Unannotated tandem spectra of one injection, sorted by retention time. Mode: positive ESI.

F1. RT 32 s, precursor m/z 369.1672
+++ [over 30%]: 369.163, 105.072. ++ [10 to 30%]: 325.016, 309.099, 287.080, 283.048, 279.000, 249.076, 101.057. + [up to 10%]: 352.242, 324.995, 307.009, 287.123, 285.050, 235.073, 205.113, 157.109, 155.081, 133.069, 85.030, 79.053.

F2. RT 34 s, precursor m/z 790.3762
+++ [over 30%]: 404.206, 387.180. ++ [10 to 30%]: 790.376, 453.168. + [up to 10%]: 454.176, 437.195, 432.243, 376.180, 267.124, 105.070.

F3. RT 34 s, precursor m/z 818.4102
+++ [over 30%]: 432.237, 415.211. ++ [10 to 30%]: 818.410, 404.206, 387.180, 119.086. + [up to 10%]: 281.138.

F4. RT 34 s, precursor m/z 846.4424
+++ [over 30%]: 432.236, 415.210. ++ [10 to 30%]: 846.438, 281.138, 119.085. + [up to 10%]: 397.201, 295.118, 135.080.

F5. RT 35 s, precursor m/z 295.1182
+++ [over 30%]: 295.120, 277.216, 133.065. ++ [10 to 30%]: 277.140, 259.205, 249.218, 151.074, 149.023, 105.073. + [up to 10%]: 277.156, 277.109, 219.174, 172.136, 131.082, 127.091, 127.040, 55.056.

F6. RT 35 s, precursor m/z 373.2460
+++ [over 30%]: 373.246, 286.143, 201.054, 88.113. + [up to 10%]: 356.106.

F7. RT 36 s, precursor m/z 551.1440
+++ [over 30%]: 453.167. ++ [10 to 30%]: 551.144.

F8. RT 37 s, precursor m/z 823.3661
+++ [over 30%]: 823.370, 437.194. ++ [10 to 30%]: 409.162. + [up to 10%]: 453.167.

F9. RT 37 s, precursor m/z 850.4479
+++ [over 30%]: 850.449, 435.249, 434.245, 433.243, 418.220, 417.216, 416.217. ++ [10 to 30%]: 436.250, 432.241, 419.222, 415.209, 120.088, 119.085. + [up to 10%]: 437.197, 282.136, 281.142, 135.079.

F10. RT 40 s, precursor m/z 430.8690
+++ [over 30%]: 414.201, 297.133, 279.121, 133.065. ++ [10 to 30%]: 415.212, 413.309, 413.188, 396.187, 395.287, 280.125, 264.129, 135.080, 119.085. + [up to 10%]: 395.275, 377.286, 367.296, 263.128, 208.951, 177.127, 151.075, 149.095, 134.072, 120.088, 107.086, 105.068, 98.987.

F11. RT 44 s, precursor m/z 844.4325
+++ [over 30%]: 844.427, 432.239, 415.212, 413.198. ++ [10 to 30%]: 454.172, 453.172, 430.225, 279.122. + [up to 10%]: 395.187, 281.140, 263.126, 119.086.

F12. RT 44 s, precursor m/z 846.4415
+++ [over 30%]: 432.238, 415.211. ++ [10 to 30%]: 846.441, 281.140, 119.086. + [up to 10%]: 135.082.

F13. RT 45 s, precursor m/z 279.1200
+++ [over 30%]: 201.047, 159.033, 158.997, 149.023, 98.976. ++ [10 to 30%]: 219.058, 219.018. + [up to 10%]: 262.161, 219.091, 205.084, 173.050, 171.038, 153.073, 133.065, 129.056, 121.029, 111.045, 88.112.

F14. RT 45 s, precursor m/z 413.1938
+++ [over 30%]: 413.199, 279.122, 133.065. ++ [10 to 30%]: 396.302, 395.193, 263.129. + [up to 10%]: 312.149, 261.112, 245.120, 215.105, 157.106, 129.056, 119.085, 105.072.

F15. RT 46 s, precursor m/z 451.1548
+++ [over 30%]: 451.158. ++ [10 to 30%]: 433.889, 331.131. + [up to 10%]: 434.306, 434.162, 433.155, 415.334, 410.180, 397.310, 395.103, 391.213, 391.175, 387.192, 377.091, 369.186, 339.041, 323.923, 322.920, 321.925, 320.912, 275.071, 231.080, 211.951, 210.944, 175.016, 165.032, 147.019, 98.984.

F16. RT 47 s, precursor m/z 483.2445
+++ [over 30%]: 483.247, 466.362, 448.350, 430.338, 415.209. ++ [10 to 30%]: 465.355, 412.332, 402.348, 119.087, 69.047. + [up to 10%]: 466.329, 466.240, 466.221, 447.344, 429.333, 423.205, 411.326, 405.335, 401.346, 394.318, 388.333, 293.252, 290.214, 281.126, 217.160, 177.107, 174.142, 135.081.

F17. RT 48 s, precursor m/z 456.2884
+++ [over 30%]: 456.284, 88.114. ++ [10 to 30%]: 439.336, 421.331, 403.320. + [up to 10%]: 385.309, 375.324, 59.064.

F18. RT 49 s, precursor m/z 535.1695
+++ [over 30%]: 453.168. ++ [10 to 30%]: 535.169, 475.151, 437.192.

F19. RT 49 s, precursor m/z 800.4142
+++ [over 30%]: 800.414, 432.236, 415.211, 386.209, 369.182. ++ [10 to 30%]: 313.120. + [up to 10%]: 281.138, 119.086.

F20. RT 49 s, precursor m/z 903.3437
+++ [over 30%]: 903.340, 867.365, 489.357, 489.135. ++ [10 to 30%]: 453.160, 437.190. + [up to 10%]: 489.303, 489.266, 488.335, 488.298, 488.257, 487.335, 474.283, 454.215, 415.205, 412.194, 411.192, 319.083.

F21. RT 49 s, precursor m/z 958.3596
+++ [over 30%]: 958.372, 454.173, 453.165. ++ [10 to 30%]: 544.175. + [up to 10%]: 905.345, 905.326, 543.206, 543.176, 543.157, 487.102.

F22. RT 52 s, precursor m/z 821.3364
+++ [over 30%]: 453.166, 437.192, 407.182. + [up to 10%]: 407.134.

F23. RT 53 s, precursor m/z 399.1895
+++ [over 30%]: 343.131. ++ [10 to 30%]: 299.162, 287.068, 227.047, 119.087. + [up to 10%]: 283.111, 257.059, 235.149, 199.076, 175.014.

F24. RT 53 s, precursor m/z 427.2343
+++ [over 30%]: 427.239. ++ [10 to 30%]: 410.315, 59.064. + [up to 10%]: 410.337, 391.325, 373.315, 364.231, 363.307, 344.980, 340.208, 340.185, 284.181, 283.173, 262.979, 159.084, 134.087, 133.093, 133.084, 119.087, 102.132, 89.060, 88.115, 71.087.

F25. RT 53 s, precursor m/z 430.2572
+++ [over 30%]: 430.259, 413.196, 279.124, 251.128, 133.066, 88.114. ++ [10 to 30%]: 385.205, 263.128. + [up to 10%]: 395.180, 119.086, 115.078, 105.071.

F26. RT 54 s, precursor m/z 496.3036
+++ [over 30%]: 496.305. ++ [10 to 30%]: 100.114. + [up to 10%]: 494.739, 494.724, 479.366, 479.341, 443.319, 438.205, 437.208, 437.186, 436.169, 415.351, 397.199, 283.182, 263.127, 239.146, 197.190, 119.087, 83.087.

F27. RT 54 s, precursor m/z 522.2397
+++ [over 30%]: 449.149, 393.087. ++ [10 to 30%]: 522.238, 505.215. + [up to 10%]: 337.024, 260.991.

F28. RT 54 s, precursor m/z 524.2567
+++ [over 30%]: 451.163. ++ [10 to 30%]: 524.255, 395.100, 331.130. + [up to 10%]: 507.227, 433.154, 387.191, 377.093.

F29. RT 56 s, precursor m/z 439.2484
+++ [over 30%]: 439.248, 261.111, 119.086. ++ [10 to 30%]: 421.331, 305.174, 133.064. + [up to 10%]: 422.317, 421.309, 403.318, 385.309, 319.161, 277.108, 239.145, 223.159, 133.077, 111.044, 93.067, 88.113, 83.049.

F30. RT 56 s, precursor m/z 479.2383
+++ [over 30%]: 479.241. ++ [10 to 30%]: 419.183. + [up to 10%]: 462.334, 462.229, 450.291, 438.198, 438.185, 435.266, 434.181, 425.339, 345.178, 303.124, 88.115.

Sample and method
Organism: Homo sapiens
Material: plasma
Method: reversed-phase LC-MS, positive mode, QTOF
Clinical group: healthy control
Treatment: peak exercise
Study: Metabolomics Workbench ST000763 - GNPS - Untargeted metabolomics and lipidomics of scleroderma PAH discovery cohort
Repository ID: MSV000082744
